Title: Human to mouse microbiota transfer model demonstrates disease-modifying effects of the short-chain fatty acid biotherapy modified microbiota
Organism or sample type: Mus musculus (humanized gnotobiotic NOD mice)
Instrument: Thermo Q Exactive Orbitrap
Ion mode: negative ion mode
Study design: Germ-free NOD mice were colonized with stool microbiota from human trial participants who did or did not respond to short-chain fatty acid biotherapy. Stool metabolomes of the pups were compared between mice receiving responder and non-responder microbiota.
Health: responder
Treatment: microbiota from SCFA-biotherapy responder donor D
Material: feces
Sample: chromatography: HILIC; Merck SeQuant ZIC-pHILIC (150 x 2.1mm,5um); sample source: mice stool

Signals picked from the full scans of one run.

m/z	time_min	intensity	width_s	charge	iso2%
283.191	3.79	2.5e6	10	-	-
321.280	3.80	2.7e6	18	-	-
491.317	3.82	2.2e6	4	-	-
504.234	3.82	2.1e6	13	-	-
265.147	3.83	2.1e6	17	-	-
379.141	3.83	2.0e6	21	-	-
281.274	3.85	2.7e6	6	-	-
501.355	3.85	1.6e6	4	-	-
360.148	3.85	1.4e6	6	-	-
570.315	3.86	2.8e6	14	-	-
156.115	3.86	2.2e6	10	-	-
560.476	3.88	2.7e6	13	-	-
500.310	3.88	2.1e6	12	-	-
305.176	3.88	2.0e6	10	-	-
187.097	3.88	1.6e6	8	-	-
322.275	3.89	3.1e6	40	-	-
199.134	3.89	2.0e6	26	-	-
455.317	3.91	2.0e6	16	-	-
335.186	3.91	1.8e6	8	-	-
549.289	3.91	1.6e6	8	-	-
298.117	3.92	2.0e6	8	-	-
429.296	3.92	1.9e6	12	-	-
476.240	3.94	2.4e6	20	-	-
413.182	3.94	2.3e6	19	-	-
294.216	3.94	1.9e6	5	-	-
337.312	3.94	1.8e6	9	-	-
487.228	3.94	1.8e6	19	-	-
361.150	3.95	2.6e6	25	-	-
491.319	3.95	2.2e6	21	-	-
397.188	3.95	1.3e6	6	-	-
261.178	3.95	1.3e6	8	-	-
325.202	3.97	2.1e6	22	-	-
327.251	3.97	1.9e6	9	-	-
509.326	3.98	2.1e6	30	-	-
445.332	3.98	1.7e6	9	-	-
281.197	4.00	2.7e6	8	-	-
263.130	4.00	2.1e6	13	-	-
532.302	4.00	1.9e6	7	-	-
371.243	4.00	1.8e6	9	-	-
444.214	4.00	1.7e6	5	-	-
563.501	4.00	1.4e6	5	-	-
143.108	4.01	2.3e6	25	-	-
501.357	4.01	2.1e6	47	-	-
235.170	4.01	1.9e6	45	-	-
398.163	4.03	2.3e6	10	-	-
269.176	4.03	1.9e6	24	-	-
582.341	4.03	1.5e6	9	-	-
226.112	4.04	1.7e6	10	-	-
395.137	4.04	1.2e6	7	-	-
511.303	4.06	2.9e6	13	-	-
256.141	4.06	2.1e6	11	-	-
195.086	4.07	1.6e6	7	-	-
389.270	4.09	3.0e6	33	-	-
247.135	4.10	2.4e6	14	-	-
241.184	4.10	1.9e6	8	-	-
436.281	4.10	1.9e6	23	-	-
305.106	4.10	1.7e6	7	-	-
485.144	4.10	1.6e6	13	-	-
292.197	4.10	1.4e6	10	-	-
275.202	4.12	2.0e6	46	-	-
582.283	4.12	1.8e6	14	-	-
375.184	4.13	2.2e6	42	-	-
510.291	4.13	1.7e6	9	-	-
369.228	4.15	2.6e6	40	-	-
504.340	4.15	2.2e6	19	-	-
342.265	4.15	2.0e6	18	-	-
297.041	4.15	1.5e6	14	-	-
460.244	4.15	1.3e6	10	-	-
281.307	4.16	1.7e6	6	-	-
450.261	4.16	1.5e6	5	-	-
552.303	4.16	1.4e6	10	-	-
283.191	4.16	1.1e6	8	-	-
179.593	4.18	1.8e6	14	-	-
422.266	4.19	2.3e6	47	-	-
357.264	4.21	1.8e6	13	-	-
371.243	4.21	1.7e6	7	-	-
251.202	4.21	1.4e6	5	-	-
291.137	4.24	3.0e6	9	-	-
439.239	4.24	1.4e6	8	-	-
183.103	4.24	1.2e6	5	-	-
650.348	4.25	2.6e6	28	-	-
891.546	4.25	1.8e6	12	-	-
359.280	4.27	2.2e6	24	-	-
404.273	4.27	1.8e6	17	-	-
583.280	4.28	2.1e6	17	-	-
277.156	4.30	2.4e6	12	-	-
325.202	4.31	2.4e6	26	-	-
877.529	4.31	2.2e6	10	-	-
570.312	4.31	2.1e6	33	-	-
447.347	4.31	1.6e6	16	-	-
566.286	4.33	2.9e6	42	-	-
487.307	4.33	2.0e6	38	-	-
455.317	4.33	1.8e6	26	-	-
471.313	4.33	1.7e6	33	-	-
407.206	4.33	1.5e6	6	-	-
504.340	4.34	3.0e6	20	-	-
355.285	4.34	2.2e6	47	-	-
317.640	4.34	2.0e6	5	-	-
450.260	4.34	1.8e6	6	-	-
579.263	4.36	2.1e6	24	-	-
